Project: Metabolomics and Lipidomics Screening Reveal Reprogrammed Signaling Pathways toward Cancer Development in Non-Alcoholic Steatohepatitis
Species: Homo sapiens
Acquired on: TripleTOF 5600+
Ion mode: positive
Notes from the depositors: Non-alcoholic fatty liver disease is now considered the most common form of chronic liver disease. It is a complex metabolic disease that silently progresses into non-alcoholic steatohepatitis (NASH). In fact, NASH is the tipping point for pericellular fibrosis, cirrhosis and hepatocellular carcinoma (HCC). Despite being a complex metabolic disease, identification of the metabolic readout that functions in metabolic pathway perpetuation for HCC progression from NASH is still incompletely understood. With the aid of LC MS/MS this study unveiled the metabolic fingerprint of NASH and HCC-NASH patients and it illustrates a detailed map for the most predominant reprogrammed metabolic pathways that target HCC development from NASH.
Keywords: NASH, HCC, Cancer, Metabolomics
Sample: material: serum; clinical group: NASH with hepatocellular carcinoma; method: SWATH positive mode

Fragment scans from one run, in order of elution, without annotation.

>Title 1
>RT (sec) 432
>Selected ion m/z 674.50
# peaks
mz=429.090 abundance=17
mz=569.271 abundance=17
mz=616.376 abundance=22
mz=650.322 abundance=11
mz=654.332 abundance=100
mz=655.342 abundance=24
mz=656.353 abundance=74
mz=657.365 abundance=17
mz=658.312 abundance=14
mz=659.277 abundance=12
mz=665.348 abundance=17
mz=668.356 abundance=14
mz=670.360 abundance=51
mz=672.330 abundance=74
$$$$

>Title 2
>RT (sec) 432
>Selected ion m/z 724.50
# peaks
mz=639.360 abundance=43
mz=642.384 abundance=50
mz=700.536 abundance=37
mz=701.235 abundance=32
mz=701.410 abundance=35
mz=702.308 abundance=40
mz=707.445 abundance=100
mz=709.437 abundance=48
mz=710.415 abundance=53
mz=710.546 abundance=60
mz=711.341 abundance=35
mz=712.480 abundance=45
mz=721.301 abundance=40
mz=721.370 abundance=73
$$$$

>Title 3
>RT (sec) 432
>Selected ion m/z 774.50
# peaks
mz=727.427 abundance=15
mz=750.420 abundance=29
mz=751.429 abundance=14
mz=753.380 abundance=15
mz=757.399 abundance=12
mz=758.232 abundance=20
mz=759.218 abundance=14
mz=759.375 abundance=25
mz=764.410 abundance=16
mz=765.397 abundance=83
mz=766.408 abundance=49
mz=767.426 abundance=100
mz=768.414 abundance=17
mz=769.414 abundance=14
$$$$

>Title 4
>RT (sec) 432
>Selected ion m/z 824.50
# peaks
mz=250.913 abundance=68
mz=551.517 abundance=86
mz=765.393 abundance=80
mz=767.444 abundance=59
mz=803.339 abundance=56
mz=806.476 abundance=69
mz=809.348 abundance=52
mz=810.431 abundance=100
mz=811.379 abundance=83
mz=812.400 abundance=69
mz=813.427 abundance=61
mz=815.422 abundance=78
mz=818.477 abundance=78
mz=819.343 abundance=53
$$$$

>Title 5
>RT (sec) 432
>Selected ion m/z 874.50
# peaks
mz=577.515 abundance=39
mz=579.529 abundance=41
mz=850.447 abundance=45
mz=852.477 abundance=42
mz=854.529 abundance=37
mz=856.421 abundance=59
mz=860.484 abundance=100
mz=861.485 abundance=75
mz=862.468 abundance=67
mz=864.486 abundance=88
mz=865.461 abundance=58
mz=866.759 abundance=45
mz=867.466 abundance=50
mz=869.691 abundance=48
$$$$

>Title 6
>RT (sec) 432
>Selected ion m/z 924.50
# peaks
mz=250.916 abundance=15
mz=603.548 abundance=18
mz=880.240 abundance=21
mz=900.657 abundance=19
mz=903.401 abundance=17
mz=905.486 abundance=100
mz=906.260 abundance=17
mz=906.473 abundance=28
mz=907.501 abundance=14
mz=908.237 abundance=17
mz=908.481 abundance=50
mz=917.476 abundance=14
mz=922.036 abundance=21
mz=922.419 abundance=19
$$$$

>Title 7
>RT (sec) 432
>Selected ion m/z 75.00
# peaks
mz=53.002 abundance=12
mz=53.038 abundance=9
mz=56.049 abundance=9
mz=57.054 abundance=7
mz=59.050 abundance=100
mz=60.051 abundance=10
mz=60.079 abundance=6
mz=61.040 abundance=12
mz=65.043 abundance=5
mz=69.046 abundance=23
mz=70.041 abundance=6
mz=70.067 abundance=6
$$$$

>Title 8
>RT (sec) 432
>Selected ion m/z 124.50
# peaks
mz=58.065 abundance=85
mz=59.049 abundance=33
mz=59.073 abundance=17
mz=65.039 abundance=26
mz=70.065 abundance=13
mz=72.082 abundance=16
mz=73.065 abundance=13
mz=77.038 abundance=12
mz=80.050 abundance=11
mz=91.055 abundance=14
mz=114.066 abundance=9
mz=117.069 abundance=13
mz=118.087 abundance=100
mz=121.028 abundance=14
$$$$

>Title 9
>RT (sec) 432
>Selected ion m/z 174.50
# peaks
mz=70.063 abundance=5
mz=83.058 abundance=9
mz=97.048 abundance=5
mz=110.069 abundance=16
mz=118.070 abundance=6
mz=123.043 abundance=10
mz=133.066 abundance=5
mz=135.043 abundance=15
mz=138.065 abundance=100
mz=139.069 abundance=11
mz=149.022 abundance=19
mz=151.098 abundance=7
mz=162.112 abundance=14
mz=163.045 abundance=11
$$$$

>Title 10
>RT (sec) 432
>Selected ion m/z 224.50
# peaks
mz=85.029 abundance=44
mz=115.056 abundance=26
mz=118.066 abundance=53
mz=130.065 abundance=27
mz=138.056 abundance=25
mz=144.082 abundance=33
mz=146.060 abundance=80
mz=149.025 abundance=52
mz=165.053 abundance=18
mz=170.061 abundance=33
mz=183.090 abundance=18
mz=187.097 abundance=25
mz=188.072 abundance=100
mz=205.160 abundance=63
$$$$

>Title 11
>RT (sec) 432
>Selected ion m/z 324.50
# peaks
mz=89.060 abundance=82
mz=133.085 abundance=100
mz=177.111 abundance=82
mz=195.118 abundance=26
mz=197.928 abundance=25
mz=241.109 abundance=26
mz=283.177 abundance=34
mz=303.136 abundance=26
mz=305.157 abundance=51
mz=315.139 abundance=30
mz=317.122 abundance=28
mz=318.194 abundance=60
mz=319.182 abundance=25
mz=321.127 abundance=35
$$$$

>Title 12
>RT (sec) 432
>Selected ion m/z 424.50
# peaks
mz=89.059 abundance=5
mz=133.086 abundance=9
mz=207.033 abundance=5
mz=221.092 abundance=7
mz=261.135 abundance=6
mz=295.104 abundance=5
mz=404.198 abundance=11
mz=405.175 abundance=6
mz=407.185 abundance=6
mz=409.151 abundance=15
mz=411.226 abundance=100
mz=412.227 abundance=30
mz=413.229 abundance=7
mz=419.270 abundance=6
$$$$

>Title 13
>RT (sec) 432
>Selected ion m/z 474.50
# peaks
mz=341.019 abundance=48
mz=429.089 abundance=34
mz=430.087 abundance=24
mz=445.118 abundance=42
mz=445.267 abundance=35
mz=446.118 abundance=18
mz=450.185 abundance=20
mz=451.178 abundance=49
mz=453.238 abundance=25
mz=456.271 abundance=16
mz=463.291 abundance=100
mz=464.288 abundance=33
mz=467.247 abundance=19
mz=469.202 abundance=35
$$$$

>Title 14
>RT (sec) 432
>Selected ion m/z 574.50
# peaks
mz=545.211 abundance=37
mz=553.235 abundance=42
mz=553.328 abundance=45
mz=555.237 abundance=100
mz=556.250 abundance=59
mz=557.274 abundance=56
mz=558.260 abundance=39
mz=561.307 abundance=48
mz=562.289 abundance=35
mz=564.321 abundance=30
mz=569.237 abundance=88
mz=570.253 abundance=50
mz=571.238 abundance=54
mz=572.339 abundance=76
$$$$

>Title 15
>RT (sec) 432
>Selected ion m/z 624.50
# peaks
mz=355.069 abundance=45
mz=356.070 abundance=12
mz=357.069 abundance=11
mz=586.362 abundance=12
mz=610.187 abundance=47
mz=610.307 abundance=12
mz=611.178 abundance=40
mz=612.189 abundance=24
mz=612.336 abundance=17
mz=614.183 abundance=15
mz=614.361 abundance=17
mz=616.372 abundance=100
mz=617.368 abundance=48
mz=618.377 abundance=11
$$$$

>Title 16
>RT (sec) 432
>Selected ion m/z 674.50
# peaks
mz=429.090 abundance=18
mz=616.372 abundance=18
mz=651.317 abundance=16
mz=652.343 abundance=16
mz=654.336 abundance=100
mz=655.339 abundance=42
mz=656.361 abundance=81
mz=657.359 abundance=23
mz=658.387 abundance=11
mz=668.360 abundance=24
mz=669.364 abundance=10
mz=670.332 abundance=49
mz=671.335 abundance=17
mz=672.339 abundance=54
$$$$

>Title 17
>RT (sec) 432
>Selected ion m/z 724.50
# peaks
mz=112.896 abundance=38
mz=638.358 abundance=63
mz=642.395 abundance=44
mz=700.357 abundance=45
mz=702.234 abundance=50
mz=702.403 abundance=55
mz=703.327 abundance=50
mz=705.372 abundance=76
mz=709.234 abundance=38
mz=712.390 abundance=51
mz=715.291 abundance=41
mz=715.445 abundance=43
mz=721.401 abundance=100
mz=722.365 abundance=67
$$$$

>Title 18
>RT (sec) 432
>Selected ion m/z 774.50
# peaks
mz=727.445 abundance=15
mz=728.434 abundance=18
mz=751.403 abundance=15
mz=753.403 abundance=25
mz=758.226 abundance=27
mz=758.466 abundance=15
mz=760.209 abundance=19
mz=765.404 abundance=95
mz=766.410 abundance=26
mz=767.420 abundance=100
mz=768.421 abundance=44
mz=769.405 abundance=16
mz=769.470 abundance=16
mz=770.422 abundance=17
$$$$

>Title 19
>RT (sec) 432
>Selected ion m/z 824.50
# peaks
mz=250.916 abundance=33
mz=628.475 abundance=35
mz=803.377 abundance=60
mz=805.360 abundance=63
mz=807.383 abundance=40
mz=807.457 abundance=71
mz=808.463 abundance=52
mz=810.432 abundance=36
mz=811.399 abundance=32
mz=812.509 abundance=64
mz=814.306 abundance=84
mz=814.487 abundance=100
mz=819.311 abundance=48
mz=820.350 abundance=48
$$$$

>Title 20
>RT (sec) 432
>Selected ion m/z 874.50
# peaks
mz=628.477 abundance=38
mz=851.460 abundance=69
mz=852.277 abundance=56
mz=852.537 abundance=63
mz=854.453 abundance=69
mz=856.520 abundance=51
mz=860.490 abundance=100
mz=861.499 abundance=91
mz=862.483 abundance=51
mz=862.750 abundance=42
mz=864.458 abundance=49
mz=865.434 abundance=58
mz=866.439 abundance=51
mz=867.565 abundance=37
$$$$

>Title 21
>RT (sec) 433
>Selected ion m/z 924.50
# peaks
mz=901.391 abundance=38
mz=901.507 abundance=28
mz=904.769 abundance=32
mz=905.489 abundance=100
mz=906.468 abundance=90
mz=907.439 abundance=32
mz=908.415 abundance=42
mz=908.476 abundance=39
mz=909.457 abundance=43
mz=912.274 abundance=34
mz=915.074 abundance=26
mz=916.035 abundance=38
mz=920.704 abundance=26
mz=922.019 abundance=34
$$$$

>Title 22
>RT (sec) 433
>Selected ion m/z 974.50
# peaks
mz=940.400 abundance=66
mz=958.288 abundance=75
mz=959.639 abundance=50
mz=961.478 abundance=50
mz=961.522 abundance=67
mz=962.546 abundance=67
mz=964.471 abundance=42
mz=964.973 abundance=50
mz=965.405 abundance=42
mz=968.483 abundance=58
mz=970.295 abundance=100
mz=970.544 abundance=54
mz=972.595 abundance=76
mz=974.512 abundance=58
$$$$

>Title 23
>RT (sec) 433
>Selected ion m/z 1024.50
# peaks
mz=1001.562 abundance=35
mz=1002.318 abundance=53
mz=1003.505 abundance=69
mz=1004.463 abundance=69
mz=1005.540 abundance=92
mz=1010.117 abundance=38
mz=1010.315 abundance=35
mz=1014.345 abundance=69
mz=1017.457 abundance=46
mz=1017.928 abundance=39
mz=1018.109 abundance=50
mz=1018.352 abundance=100
mz=1020.433 abundance=39
mz=1021.281 abundance=31
$$$$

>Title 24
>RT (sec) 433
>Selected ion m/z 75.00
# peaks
mz=53.003 abundance=13
mz=55.053 abundance=5
mz=56.049 abundance=5
mz=59.050 abundance=100
mz=60.046 abundance=14
mz=60.081 abundance=8
mz=61.033 abundance=15
mz=69.045 abundance=26
mz=73.066 abundance=6
$$$$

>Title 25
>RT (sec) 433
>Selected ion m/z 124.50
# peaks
mz=58.064 abundance=81
mz=59.048 abundance=36
mz=59.070 abundance=27
mz=65.037 abundance=20
mz=70.065 abundance=11
mz=72.079 abundance=13
mz=73.062 abundance=13
mz=77.037 abundance=11
mz=79.053 abundance=9
mz=91.051 abundance=15
mz=93.065 abundance=9
mz=107.071 abundance=9
mz=118.084 abundance=100
mz=122.094 abundance=9
$$$$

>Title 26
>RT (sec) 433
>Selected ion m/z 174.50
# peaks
mz=79.055 abundance=8
mz=83.060 abundance=7
mz=110.072 abundance=17
mz=120.082 abundance=7
mz=123.044 abundance=10
mz=135.045 abundance=8
mz=138.067 abundance=100
mz=139.069 abundance=15
mz=146.065 abundance=7
mz=149.024 abundance=24
mz=151.099 abundance=8
mz=157.099 abundance=7
mz=162.112 abundance=16
mz=163.048 abundance=10
$$$$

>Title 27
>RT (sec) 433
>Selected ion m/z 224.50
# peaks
mz=85.029 abundance=42
mz=118.064 abundance=34
mz=138.055 abundance=17
mz=144.084 abundance=22
mz=146.059 abundance=63
mz=149.023 abundance=46
mz=165.055 abundance=29
mz=187.098 abundance=39
mz=188.071 abundance=100
mz=205.161 abundance=63
mz=206.161 abundance=18
mz=217.107 abundance=18
mz=219.176 abundance=24
mz=220.182 abundance=28
$$$$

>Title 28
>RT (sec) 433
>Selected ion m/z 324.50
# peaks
mz=87.042 abundance=30
mz=89.058 abundance=81
mz=133.084 abundance=100
mz=177.109 abundance=46
mz=188.070 abundance=34
mz=301.139 abundance=47
mz=303.138 abundance=35
mz=305.104 abundance=39
mz=305.154 abundance=35
mz=306.132 abundance=36
mz=311.163 abundance=39
mz=317.110 abundance=32
mz=318.187 abundance=68
mz=321.128 abundance=61
$$$$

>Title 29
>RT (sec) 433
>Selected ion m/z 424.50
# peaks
mz=87.044 abundance=4
mz=89.059 abundance=5
mz=133.088 abundance=6
mz=155.071 abundance=5
mz=207.033 abundance=5
mz=401.249 abundance=7
mz=404.193 abundance=10
mz=409.168 abundance=18
mz=410.187 abundance=5
mz=411.223 abundance=100
mz=412.225 abundance=26
mz=413.223 abundance=5
mz=419.265 abundance=9
$$$$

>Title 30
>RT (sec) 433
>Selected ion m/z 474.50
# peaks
mz=295.109 abundance=21
mz=341.019 abundance=65
mz=429.086 abundance=45
mz=430.086 abundance=21
mz=445.120 abundance=85
mz=445.269 abundance=41
mz=446.122 abundance=38
mz=447.117 abundance=28
mz=451.188 abundance=41
mz=453.245 abundance=31
mz=463.293 abundance=100
mz=464.289 abundance=24
mz=467.248 abundance=28
mz=469.204 abundance=32
$$$$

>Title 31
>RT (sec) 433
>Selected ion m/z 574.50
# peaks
mz=553.226 abundance=24
mz=554.235 abundance=17
mz=555.230 abundance=100
mz=556.256 abundance=28
mz=557.246 abundance=34
mz=559.294 abundance=33
mz=560.298 abundance=17
mz=561.306 abundance=18
mz=562.295 abundance=49
mz=563.221 abundance=24
mz=569.244 abundance=24
mz=570.268 abundance=24
mz=571.239 abundance=37
mz=572.331 abundance=31
$$$$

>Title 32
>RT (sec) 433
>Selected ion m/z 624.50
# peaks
mz=221.085 abundance=12
mz=355.069 abundance=35
mz=356.071 abundance=10
mz=357.073 abundance=12
mz=601.268 abundance=12
mz=606.336 abundance=9
mz=610.183 abundance=63
mz=611.188 abundance=42
mz=612.180 abundance=28
mz=613.191 abundance=22
mz=614.337 abundance=10
mz=615.263 abundance=9
mz=616.370 abundance=100
mz=617.367 abundance=56
$$$$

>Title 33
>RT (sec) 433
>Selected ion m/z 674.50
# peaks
mz=341.017 abundance=12
mz=429.094 abundance=18
mz=616.367 abundance=23
mz=650.318 abundance=13
mz=654.334 abundance=100
mz=655.330 abundance=34
mz=656.363 abundance=66
mz=657.348 abundance=31
mz=658.341 abundance=13
mz=668.352 abundance=23
mz=669.347 abundance=19
mz=670.277 abundance=13
mz=670.372 abundance=38
mz=672.334 abundance=56
$$$$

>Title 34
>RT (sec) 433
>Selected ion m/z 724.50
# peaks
mz=642.385 abundance=76
mz=683.401 abundance=78
mz=703.285 abundance=60
mz=705.408 abundance=43
mz=707.382 abundance=40
mz=709.414 abundance=63
mz=711.451 abundance=80
mz=713.347 abundance=100
mz=715.413 abundance=45
mz=716.547 abundance=45
mz=717.277 abundance=35
mz=718.414 abundance=50
mz=720.407 abundance=40
mz=722.384 abundance=48
$$$$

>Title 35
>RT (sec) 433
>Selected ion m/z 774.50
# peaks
mz=728.434 abundance=16
mz=743.445 abundance=14
mz=750.422 abundance=30
mz=753.409 abundance=12
mz=756.447 abundance=19
mz=759.213 abundance=21
mz=760.220 abundance=15
mz=765.395 abundance=100
mz=766.401 abundance=54
mz=767.423 abundance=85
mz=768.425 abundance=34
mz=769.382 abundance=25
mz=769.433 abundance=12
mz=771.401 abundance=16
$$$$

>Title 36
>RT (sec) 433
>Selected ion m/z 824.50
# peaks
mz=112.895 abundance=80
mz=674.476 abundance=55
mz=744.400 abundance=50
mz=749.435 abundance=50
mz=803.363 abundance=100
mz=803.569 abundance=65
mz=805.476 abundance=65
mz=806.411 abundance=95
mz=807.413 abundance=69
mz=810.686 abundance=96
mz=813.450 abundance=70
mz=814.463 abundance=78
mz=815.451 abundance=52
mz=821.579 abundance=61
$$$$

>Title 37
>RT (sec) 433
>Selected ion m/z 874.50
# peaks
mz=112.896 abundance=32
mz=644.477 abundance=34
mz=836.493 abundance=30
mz=851.485 abundance=44
mz=852.454 abundance=84
mz=853.500 abundance=33
mz=854.490 abundance=35
mz=855.353 abundance=31
mz=860.494 abundance=100
mz=861.542 abundance=33
mz=862.532 abundance=57
mz=864.444 abundance=31
mz=868.482 abundance=44
mz=874.493 abundance=27
$$$$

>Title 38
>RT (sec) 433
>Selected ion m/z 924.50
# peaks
mz=888.443 abundance=15
mz=888.716 abundance=19
mz=903.535 abundance=18
mz=905.473 abundance=100
mz=906.035 abundance=19
mz=906.491 abundance=47
mz=907.290 abundance=20
mz=907.497 abundance=31
mz=908.246 abundance=13
mz=908.467 abundance=24
mz=911.246 abundance=13
mz=912.398 abundance=18
mz=919.775 abundance=13
mz=922.021 abundance=20
$$$$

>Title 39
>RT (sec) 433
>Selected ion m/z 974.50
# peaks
mz=112.895 abundance=40
mz=646.445 abundance=22
mz=912.423 abundance=26
mz=948.607 abundance=26
mz=952.456 abundance=46
mz=954.356 abundance=26
mz=962.520 abundance=39
mz=963.575 abundance=63
mz=964.467 abundance=36
mz=966.559 abundance=26
mz=968.237 abundance=66
mz=971.443 abundance=20
mz=971.549 abundance=20
mz=972.589 abundance=100
$$$$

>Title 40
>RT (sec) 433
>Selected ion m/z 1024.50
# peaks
mz=112.895 abundance=34
mz=114.892 abundance=26
mz=1002.541 abundance=32
mz=1006.308 abundance=41
mz=1009.910 abundance=35
mz=1010.115 abundance=35
mz=1010.555 abundance=43
mz=1013.380 abundance=22
mz=1014.525 abundance=54
mz=1017.584 abundance=38
mz=1018.115 abundance=100
mz=1018.305 abundance=22
mz=1020.803 abundance=22
mz=1021.507 abundance=27
$$$$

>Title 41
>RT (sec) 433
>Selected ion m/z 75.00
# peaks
mz=53.002 abundance=8
mz=55.054 abundance=8
mz=59.050 abundance=100
mz=60.049 abundance=7
mz=61.035 abundance=12
mz=69.044 abundance=12
$$$$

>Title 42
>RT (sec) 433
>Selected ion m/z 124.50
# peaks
mz=58.065 abundance=87
mz=59.049 abundance=44
mz=59.072 abundance=22
mz=65.038 abundance=24
mz=70.065 abundance=10
mz=73.065 abundance=22
mz=77.038 abundance=19
mz=80.052 abundance=13
mz=81.070 abundance=8
mz=91.055 abundance=26
mz=114.089 abundance=9
mz=117.071 abundance=8
mz=118.087 abundance=100
mz=119.091 abundance=16
$$$$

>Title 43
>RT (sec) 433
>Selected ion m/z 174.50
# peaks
mz=69.043 abundance=6
mz=105.068 abundance=6
mz=110.068 abundance=16
mz=123.043 abundance=8
mz=128.056 abundance=6
mz=133.065 abundance=7
mz=135.046 abundance=15
mz=138.065 abundance=100
mz=139.069 abundance=9
mz=149.024 abundance=16
mz=151.104 abundance=6
mz=161.100 abundance=5
mz=162.112 abundance=13
mz=163.040 abundance=10
$$$$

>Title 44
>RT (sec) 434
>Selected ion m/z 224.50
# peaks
mz=85.027 abundance=73
mz=93.067 abundance=29
mz=117.065 abundance=25
mz=118.065 abundance=41
mz=130.062 abundance=30
mz=138.053 abundance=23
mz=146.058 abundance=58
mz=149.022 abundance=88
mz=159.066 abundance=45
mz=170.061 abundance=26
mz=187.098 abundance=39
mz=188.069 abundance=100
mz=205.156 abundance=90
mz=220.178 abundance=32
$$$$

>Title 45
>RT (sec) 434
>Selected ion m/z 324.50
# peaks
mz=89.058 abundance=57
mz=112.893 abundance=32
mz=133.085 abundance=100
mz=177.111 abundance=70
mz=199.170 abundance=36
mz=273.116 abundance=40
mz=274.115 abundance=45
mz=283.173 abundance=33
mz=297.158 abundance=32
mz=301.132 abundance=43
mz=307.169 abundance=57
mz=317.118 abundance=41
mz=318.187 abundance=78
mz=321.125 abundance=54
$$$$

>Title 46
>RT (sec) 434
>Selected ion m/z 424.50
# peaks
mz=87.043 abundance=7
mz=89.058 abundance=12
mz=99.045 abundance=4
mz=133.086 abundance=8
mz=207.030 abundance=4
mz=367.198 abundance=4
mz=401.254 abundance=7
mz=404.196 abundance=7
mz=409.184 abundance=64
mz=410.183 abundance=13
mz=411.224 abundance=100
mz=412.224 abundance=23
mz=413.226 abundance=9
mz=419.266 abundance=10
$$$$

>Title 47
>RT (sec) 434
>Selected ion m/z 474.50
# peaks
mz=147.065 abundance=27
mz=207.031 abundance=24
mz=341.019 abundance=84
mz=342.019 abundance=31
mz=343.016 abundance=23
mz=429.092 abundance=46
mz=445.121 abundance=39
mz=445.271 abundance=36
mz=446.119 abundance=23
mz=451.183 abundance=34
mz=463.291 abundance=100
mz=467.237 abundance=23
mz=469.209 abundance=41
mz=472.276 abundance=22
$$$$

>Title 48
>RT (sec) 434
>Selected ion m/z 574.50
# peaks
mz=553.236 abundance=58
mz=555.240 abundance=100
mz=556.246 abundance=28
mz=557.260 abundance=57
mz=559.299 abundance=27
mz=561.309 abundance=31
mz=562.304 abundance=34
mz=563.318 abundance=31
mz=564.310 abundance=26
mz=569.213 abundance=33
mz=569.265 abundance=45
mz=570.273 abundance=33
mz=571.241 abundance=43
mz=572.342 abundance=32
$$$$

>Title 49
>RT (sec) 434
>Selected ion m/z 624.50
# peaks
mz=221.084 abundance=12
mz=355.070 abundance=40
mz=356.070 abundance=16
mz=602.350 abundance=17
mz=610.185 abundance=54
mz=610.318 abundance=14
mz=611.177 abundance=40
mz=612.185 abundance=26
mz=612.345 abundance=14
mz=613.249 abundance=16
mz=615.346 abundance=11
mz=616.371 abundance=100
mz=617.369 abundance=47
mz=618.361 abundance=11
$$$$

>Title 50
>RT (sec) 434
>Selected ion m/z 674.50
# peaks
mz=429.083 abundance=14
mz=616.371 abundance=32
mz=652.351 abundance=17
mz=654.328 abundance=86
mz=655.340 abundance=59
mz=656.360 abundance=100
mz=657.349 abundance=23
mz=659.312 abundance=19
mz=667.368 abundance=13
mz=669.358 abundance=21
mz=670.351 abundance=58
mz=671.297 abundance=15
mz=671.384 abundance=21
mz=672.339 abundance=59
$$$$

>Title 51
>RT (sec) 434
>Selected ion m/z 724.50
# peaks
mz=638.342 abundance=40
mz=642.397 abundance=100
mz=643.378 abundance=41
mz=654.329 abundance=43
mz=664.370 abundance=52
mz=683.365 abundance=61
mz=684.423 abundance=44
mz=702.400 abundance=56
mz=705.388 abundance=48
mz=707.417 abundance=39
mz=709.415 abundance=79
mz=712.338 abundance=51
mz=716.428 abundance=40
mz=722.399 abundance=62
$$$$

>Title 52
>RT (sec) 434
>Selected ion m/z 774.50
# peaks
mz=727.429 abundance=10
mz=750.420 abundance=18
mz=751.440 abundance=20
mz=753.405 abundance=13
mz=754.412 abundance=14
mz=755.432 abundance=16
mz=758.221 abundance=15
mz=761.645 abundance=16
mz=764.439 abundance=11
mz=765.407 abundance=100
mz=766.407 abundance=27
mz=767.429 abundance=86
mz=768.432 abundance=25
mz=771.383 abundance=17
$$$$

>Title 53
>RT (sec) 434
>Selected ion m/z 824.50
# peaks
mz=112.893 abundance=53
mz=355.065 abundance=61
mz=577.497 abundance=35
mz=741.461 abundance=36
mz=801.318 abundance=50
mz=804.500 abundance=58
mz=808.470 abundance=42
mz=808.695 abundance=42
mz=810.376 abundance=100
mz=811.416 abundance=88
mz=813.366 abundance=67
mz=814.335 abundance=63
mz=818.386 abundance=42
mz=820.452 abundance=51
$$$$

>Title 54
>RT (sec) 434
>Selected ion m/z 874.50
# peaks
mz=112.897 abundance=43
mz=577.517 abundance=46
mz=579.537 abundance=20
mz=758.364 abundance=19
mz=762.367 abundance=19
mz=850.445 abundance=25
mz=850.782 abundance=29
mz=851.433 abundance=45
mz=858.457 abundance=29
mz=860.494 abundance=100
mz=861.497 abundance=62
mz=862.489 abundance=48
mz=866.478 abundance=25
mz=867.486 abundance=40
$$$$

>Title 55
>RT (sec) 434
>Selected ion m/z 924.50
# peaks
mz=662.428 abundance=20
mz=882.313 abundance=22
mz=902.527 abundance=25
mz=905.480 abundance=100
mz=906.496 abundance=71
mz=908.499 abundance=19
mz=912.292 abundance=19
mz=914.251 abundance=16
mz=916.456 abundance=16
mz=918.381 abundance=13
mz=920.494 abundance=19
mz=921.572 abundance=25
mz=921.973 abundance=13
mz=922.468 abundance=13
$$$$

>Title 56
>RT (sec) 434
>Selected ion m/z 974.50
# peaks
mz=114.891 abundance=19
mz=894.267 abundance=20
mz=951.395 abundance=58
mz=961.839 abundance=29
mz=963.850 abundance=17
mz=964.025 abundance=17
mz=964.227 abundance=21
mz=964.455 abundance=21
mz=970.446 abundance=17
mz=971.168 abundance=17
mz=971.432 abundance=17
mz=972.445 abundance=21
mz=972.582 abundance=100
mz=974.511 abundance=34
$$$$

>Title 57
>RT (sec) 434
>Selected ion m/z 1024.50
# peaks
mz=112.896 abundance=20
mz=898.380 abundance=31
mz=971.476 abundance=20
mz=1001.245 abundance=21
mz=1002.568 abundance=21
mz=1004.532 abundance=45
mz=1005.525 abundance=70
mz=1009.520 abundance=31
mz=1009.719 abundance=44
mz=1010.134 abundance=33
mz=1010.308 abundance=17
mz=1017.931 abundance=100
mz=1022.186 abundance=17
mz=1022.362 abundance=25
$$$$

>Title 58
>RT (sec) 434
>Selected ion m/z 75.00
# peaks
mz=53.002 abundance=8
mz=53.039 abundance=4
mz=55.055 abundance=7
mz=58.881 abundance=4
mz=59.051 abundance=100
mz=60.052 abundance=15
mz=61.029 abundance=10
mz=69.044 abundance=23
mz=70.064 abundance=6
$$$$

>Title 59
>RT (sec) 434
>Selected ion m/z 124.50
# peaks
mz=58.065 abundance=49
mz=59.049 abundance=11
mz=59.074 abundance=25
mz=65.038 abundance=10
mz=70.064 abundance=8
mz=72.080 abundance=8
mz=73.066 abundance=10
mz=107.075 abundance=10
mz=114.063 abundance=14
mz=117.069 abundance=8
mz=118.086 abundance=100
mz=119.087 abundance=7
mz=121.030 abundance=18
mz=122.096 abundance=12
$$$$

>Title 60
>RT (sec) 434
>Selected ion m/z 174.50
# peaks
mz=91.052 abundance=7
mz=103.038 abundance=6
mz=110.070 abundance=18
mz=123.041 abundance=12
mz=133.063 abundance=6
mz=135.042 abundance=16
mz=138.064 abundance=100
mz=139.066 abundance=10
mz=149.022 abundance=25
mz=151.098 abundance=7
mz=157.088 abundance=7
mz=158.095 abundance=6
mz=162.110 abundance=25
mz=163.040 abundance=14
$$$$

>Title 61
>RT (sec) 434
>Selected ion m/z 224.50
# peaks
mz=85.027 abundance=67
mz=91.052 abundance=24
mz=118.064 abundance=43
mz=130.067 abundance=30
mz=144.080 abundance=39
mz=146.058 abundance=67
mz=149.023 abundance=51
mz=159.065 abundance=33
mz=165.053 abundance=26
mz=187.096 abundance=35
mz=188.068 abundance=86
mz=205.157 abundance=100
mz=219.175 abundance=24
mz=220.180 abundance=32
$$$$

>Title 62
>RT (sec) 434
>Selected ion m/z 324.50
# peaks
mz=89.058 abundance=69
mz=112.895 abundance=24
mz=133.085 abundance=100
mz=163.098 abundance=28
mz=177.112 abundance=36
mz=188.072 abundance=22
mz=197.928 abundance=23
mz=297.185 abundance=35
mz=301.145 abundance=42
mz=305.104 abundance=34
mz=305.146 abundance=26
mz=318.188 abundance=80
mz=319.171 abundance=42
mz=321.129 abundance=29
$$$$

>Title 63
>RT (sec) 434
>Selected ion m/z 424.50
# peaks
mz=409.181 abundance=100
mz=410.185 abundance=27
mz=411.218 abundance=47
mz=412.223 abundance=13
$$$$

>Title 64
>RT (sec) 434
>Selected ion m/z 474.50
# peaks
mz=341.018 abundance=61
mz=342.021 abundance=21
mz=429.090 abundance=29
mz=445.115 abundance=57
mz=445.271 abundance=59
mz=446.121 abundance=24
mz=447.124 abundance=21
mz=451.177 abundance=37
mz=453.238 abundance=28
mz=455.240 abundance=19
mz=463.290 abundance=100
mz=464.293 abundance=42
mz=467.240 abundance=21
mz=469.197 abundance=36
$$$$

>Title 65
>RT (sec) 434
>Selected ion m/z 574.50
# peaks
mz=552.212 abundance=15
mz=553.236 abundance=44
mz=554.354 abundance=17
mz=555.241 abundance=100
mz=556.247 abundance=20
mz=556.330 abundance=15
mz=557.272 abundance=36
mz=558.292 abundance=15
mz=559.296 abundance=16
mz=561.316 abundance=46
mz=562.314 abundance=23
mz=569.224 abundance=40
mz=571.241 abundance=18
mz=572.341 abundance=46
$$$$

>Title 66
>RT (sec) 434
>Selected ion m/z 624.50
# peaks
mz=221.086 abundance=11
mz=355.068 abundance=38
mz=356.074 abundance=12
mz=602.258 abundance=12
mz=607.292 abundance=15
mz=610.182 abundance=81
mz=611.180 abundance=38
mz=612.181 abundance=32
mz=612.343 abundance=15
mz=613.185 abundance=19
mz=614.343 abundance=19
mz=616.369 abundance=100
mz=617.365 abundance=58
mz=618.376 abundance=13
$$$$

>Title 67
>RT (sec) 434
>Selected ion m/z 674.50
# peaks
mz=429.088 abundance=15
mz=616.364 abundance=19
mz=654.321 abundance=100
mz=655.335 abundance=51
mz=656.276 abundance=13
mz=656.351 abundance=87
mz=657.367 abundance=29
mz=658.375 abundance=20
mz=668.344 abundance=12
mz=670.325 abundance=32
mz=670.375 abundance=20
mz=671.316 abundance=15
mz=671.382 abundance=11
mz=672.329 abundance=60
$$$$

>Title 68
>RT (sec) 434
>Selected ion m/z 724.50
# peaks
mz=638.361 abundance=41
mz=642.395 abundance=74
mz=703.309 abundance=67
mz=704.276 abundance=45
mz=705.255 abundance=47
mz=709.462 abundance=50
mz=710.403 abundance=54
mz=710.645 abundance=51
mz=711.327 abundance=40
mz=714.360 abundance=40
mz=715.264 abundance=64
mz=717.297 abundance=71
mz=721.386 abundance=100
mz=722.401 abundance=47
$$$$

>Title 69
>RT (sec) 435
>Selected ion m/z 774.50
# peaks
mz=483.394 abundance=12
mz=743.435 abundance=11
mz=750.435 abundance=20
mz=751.425 abundance=23
mz=754.432 abundance=11
mz=758.234 abundance=19
mz=758.452 abundance=12
mz=760.214 abundance=21
mz=765.404 abundance=100
mz=766.409 abundance=48
mz=767.420 abundance=86
mz=768.443 abundance=33
mz=769.405 abundance=15
mz=770.399 abundance=21
$$$$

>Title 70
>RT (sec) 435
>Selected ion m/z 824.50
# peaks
mz=355.060 abundance=66
mz=356.058 abundance=62
mz=806.454 abundance=74
mz=807.362 abundance=62
mz=807.434 abundance=62
mz=807.515 abundance=62
mz=807.820 abundance=50
mz=808.550 abundance=50
mz=809.355 abundance=56
mz=809.408 abundance=87
mz=811.163 abundance=50
mz=817.296 abundance=50
mz=819.409 abundance=100
mz=820.473 abundance=88
$$$$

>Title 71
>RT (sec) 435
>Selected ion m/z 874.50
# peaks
mz=577.516 abundance=60
mz=839.500 abundance=67
mz=851.779 abundance=73
mz=852.210 abundance=56
mz=852.791 abundance=46
mz=853.503 abundance=65
mz=854.516 abundance=59
mz=855.517 abundance=57
mz=857.427 abundance=43
mz=858.358 abundance=41
mz=860.483 abundance=76
mz=861.504 abundance=100
mz=866.445 abundance=43
mz=867.410 abundance=48
$$$$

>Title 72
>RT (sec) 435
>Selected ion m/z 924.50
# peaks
mz=112.892 abundance=50
mz=603.539 abundance=41
mz=650.456 abundance=42
mz=906.463 abundance=38
mz=906.529 abundance=67
mz=907.258 abundance=71
mz=908.509 abundance=100
mz=909.317 abundance=50
mz=910.270 abundance=75
mz=910.468 abundance=50
mz=920.487 abundance=63
mz=921.353 abundance=42
mz=921.508 abundance=42
mz=922.007 abundance=85
$$$$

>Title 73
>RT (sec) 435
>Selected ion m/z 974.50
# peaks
mz=112.892 abundance=37
mz=752.534 abundance=28
mz=778.327 abundance=29
mz=863.504 abundance=30
mz=936.219 abundance=31
mz=943.900 abundance=31
mz=955.441 abundance=40
mz=956.847 abundance=32
mz=960.162 abundance=32
mz=960.507 abundance=48
mz=961.543 abundance=56
mz=963.503 abundance=79
mz=967.813 abundance=24
mz=972.569 abundance=100
$$$$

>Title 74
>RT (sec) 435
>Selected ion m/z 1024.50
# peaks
mz=1002.657 abundance=42
mz=1003.528 abundance=100
mz=1004.585 abundance=44
mz=1005.561 abundance=61
mz=1007.546 abundance=44
mz=1009.913 abundance=34
mz=1010.121 abundance=33
mz=1010.518 abundance=33
mz=1017.925 abundance=51
mz=1018.121 abundance=42
mz=1018.348 abundance=34
mz=1018.505 abundance=28
mz=1019.510 abundance=28
mz=1021.544 abundance=39
$$$$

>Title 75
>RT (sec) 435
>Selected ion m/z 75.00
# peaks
mz=53.002 abundance=8
mz=56.048 abundance=5
mz=59.050 abundance=100
mz=60.049 abundance=8
mz=60.080 abundance=10
mz=61.042 abundance=10
mz=69.045 abundance=17
mz=71.064 abundance=4
$$$$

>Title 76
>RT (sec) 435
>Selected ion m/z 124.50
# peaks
mz=58.065 abundance=74
mz=59.049 abundance=39
mz=59.073 abundance=18
mz=65.039 abundance=20
mz=72.079 abundance=9
mz=73.064 abundance=11
mz=77.040 abundance=17
mz=79.054 abundance=10
mz=91.053 abundance=11
mz=100.075 abundance=10
mz=118.087 abundance=100
mz=119.089 abundance=9
mz=121.026 abundance=9
mz=121.088 abundance=8
$$$$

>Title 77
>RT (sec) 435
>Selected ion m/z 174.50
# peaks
mz=83.056 abundance=11
mz=105.070 abundance=7
mz=110.070 abundance=15
mz=121.092 abundance=8
mz=123.041 abundance=10
mz=133.065 abundance=11
mz=135.041 abundance=14
mz=138.064 abundance=100
mz=139.069 abundance=9
mz=149.022 abundance=24
mz=151.106 abundance=8
mz=161.097 abundance=8
mz=162.111 abundance=25
mz=163.054 abundance=16
$$$$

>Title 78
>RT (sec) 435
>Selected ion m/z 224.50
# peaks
mz=85.028 abundance=100
mz=91.055 abundance=21
mz=118.064 abundance=37
mz=130.063 abundance=39
mz=138.057 abundance=26
mz=144.081 abundance=26
mz=146.060 abundance=54
mz=149.024 abundance=86
mz=170.060 abundance=27
mz=187.097 abundance=51
mz=188.072 abundance=67
mz=205.160 abundance=75
mz=213.101 abundance=22
mz=220.180 abundance=27
$$$$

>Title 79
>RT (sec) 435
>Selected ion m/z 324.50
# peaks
mz=89.061 abundance=62
mz=112.895 abundance=32
mz=133.086 abundance=100
mz=177.111 abundance=48
mz=199.167 abundance=37
mz=283.180 abundance=80
mz=297.186 abundance=54
mz=301.140 abundance=64
mz=313.229 abundance=38
mz=317.115 abundance=54
mz=318.199 abundance=55
mz=319.184 abundance=30
mz=321.133 abundance=36
mz=322.210 abundance=41
$$$$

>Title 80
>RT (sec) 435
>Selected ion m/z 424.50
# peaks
mz=409.184 abundance=100
mz=410.190 abundance=33
mz=411.209 abundance=34
mz=412.225 abundance=8
$$$$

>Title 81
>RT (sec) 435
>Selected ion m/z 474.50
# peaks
mz=341.013 abundance=56
mz=342.014 abundance=29
mz=429.084 abundance=46
mz=430.092 abundance=22
mz=445.116 abundance=76
mz=445.264 abundance=50
mz=446.117 abundance=42
mz=447.114 abundance=24
mz=451.177 abundance=28
mz=453.242 abundance=25
mz=463.290 abundance=100
mz=464.292 abundance=27
mz=467.231 abundance=28
mz=469.204 abundance=37
$$$$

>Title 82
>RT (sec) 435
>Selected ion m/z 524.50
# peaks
mz=147.066 abundance=28
mz=221.086 abundance=21
mz=281.050 abundance=100
mz=282.057 abundance=21
mz=283.052 abundance=30
mz=415.037 abundance=29
mz=501.248 abundance=97
mz=502.258 abundance=27
mz=503.107 abundance=22
mz=513.243 abundance=24
mz=515.286 abundance=48
mz=517.287 abundance=45
mz=519.142 abundance=41
mz=519.309 abundance=22
$$$$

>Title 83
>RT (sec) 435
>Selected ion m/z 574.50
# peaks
mz=133.087 abundance=25
mz=555.241 abundance=100
mz=556.256 abundance=31
mz=557.273 abundance=24
mz=559.293 abundance=22
mz=561.311 abundance=47
mz=562.159 abundance=26
mz=562.315 abundance=35
mz=564.328 abundance=25
mz=567.221 abundance=23
mz=569.224 abundance=46
mz=570.282 abundance=29
mz=571.226 abundance=24
mz=572.349 abundance=55
$$$$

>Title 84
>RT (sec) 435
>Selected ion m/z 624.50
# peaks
mz=221.087 abundance=14
mz=355.069 abundance=45
mz=356.073 abundance=17
mz=606.320 abundance=14
mz=610.184 abundance=58
mz=611.187 abundance=33
mz=612.183 abundance=26
mz=613.203 abundance=32
mz=614.335 abundance=14
mz=615.256 abundance=17
mz=616.267 abundance=15
mz=616.366 abundance=100
mz=617.373 abundance=51
mz=618.382 abundance=23
$$$$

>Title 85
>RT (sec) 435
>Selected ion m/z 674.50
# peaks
mz=341.017 abundance=11
mz=429.082 abundance=21
mz=616.357 abundance=16
mz=652.350 abundance=12
mz=654.332 abundance=100
mz=655.336 abundance=32
mz=656.357 abundance=74
mz=657.369 abundance=16
mz=660.297 abundance=13
mz=668.341 abundance=15
mz=669.282 abundance=10
mz=670.334 abundance=31
mz=670.391 abundance=12
mz=672.333 abundance=59
$$$$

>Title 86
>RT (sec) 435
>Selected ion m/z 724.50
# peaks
mz=557.348 abundance=40
mz=638.357 abundance=60
mz=656.485 abundance=75
mz=683.372 abundance=47
mz=705.386 abundance=54
mz=706.410 abundance=39
mz=709.450 abundance=100
mz=710.413 abundance=100
mz=711.355 abundance=90
mz=711.484 abundance=73
mz=713.296 abundance=54
mz=713.408 abundance=76
mz=719.261 abundance=48
mz=721.360 abundance=46
$$$$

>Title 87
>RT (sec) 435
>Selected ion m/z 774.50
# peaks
mz=750.419 abundance=18
mz=751.429 abundance=21
mz=752.447 abundance=15
mz=753.408 abundance=18
mz=756.425 abundance=16
mz=758.233 abundance=11
mz=759.223 abundance=10
mz=760.232 abundance=18
mz=765.404 abundance=100
mz=766.417 abundance=36
mz=767.424 abundance=87
mz=768.435 abundance=37
mz=769.425 abundance=11
mz=770.450 abundance=18
$$$$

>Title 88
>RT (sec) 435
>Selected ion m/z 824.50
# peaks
mz=523.466 abundance=66
mz=775.667 abundance=36
mz=777.434 abundance=71
mz=803.423 abundance=45
mz=804.511 abundance=36
mz=807.370 abundance=100
mz=808.346 abundance=64
mz=809.329 abundance=91
mz=811.421 abundance=36
mz=813.380 abundance=41
mz=813.901 abundance=36
mz=820.441 abundance=69
mz=822.416 abundance=69
mz=822.475 abundance=37
$$$$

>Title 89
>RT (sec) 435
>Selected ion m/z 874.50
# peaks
mz=577.516 abundance=100
mz=578.531 abundance=47
mz=579.524 abundance=43
mz=592.541 abundance=27
mz=603.526 abundance=33
mz=836.487 abundance=27
mz=838.501 abundance=47
mz=850.799 abundance=39
mz=851.455 abundance=32
mz=852.209 abundance=29
mz=852.939 abundance=29
mz=853.574 abundance=32
mz=860.498 abundance=34
mz=865.490 abundance=39
$$$$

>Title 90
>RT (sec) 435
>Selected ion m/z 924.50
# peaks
mz=112.893 abundance=34
mz=114.890 abundance=32
mz=572.506 abundance=41
mz=588.497 abundance=30
mz=903.523 abundance=37
mz=904.838 abundance=41
mz=905.460 abundance=100
mz=906.480 abundance=37
mz=906.514 abundance=45
mz=907.850 abundance=52
mz=910.451 abundance=59
mz=912.221 abundance=30
mz=921.457 abundance=37
mz=922.002 abundance=45
$$$$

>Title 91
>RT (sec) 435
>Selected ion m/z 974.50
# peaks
mz=612.510 abundance=42
mz=876.302 abundance=38
mz=880.289 abundance=38
mz=954.286 abundance=40
mz=954.456 abundance=73
mz=955.425 abundance=79
mz=956.422 abundance=46
mz=958.413 abundance=40
mz=961.562 abundance=63
mz=962.468 abundance=40
mz=963.525 abundance=40
mz=971.557 abundance=100
mz=972.213 abundance=50
mz=972.592 abundance=81
$$$$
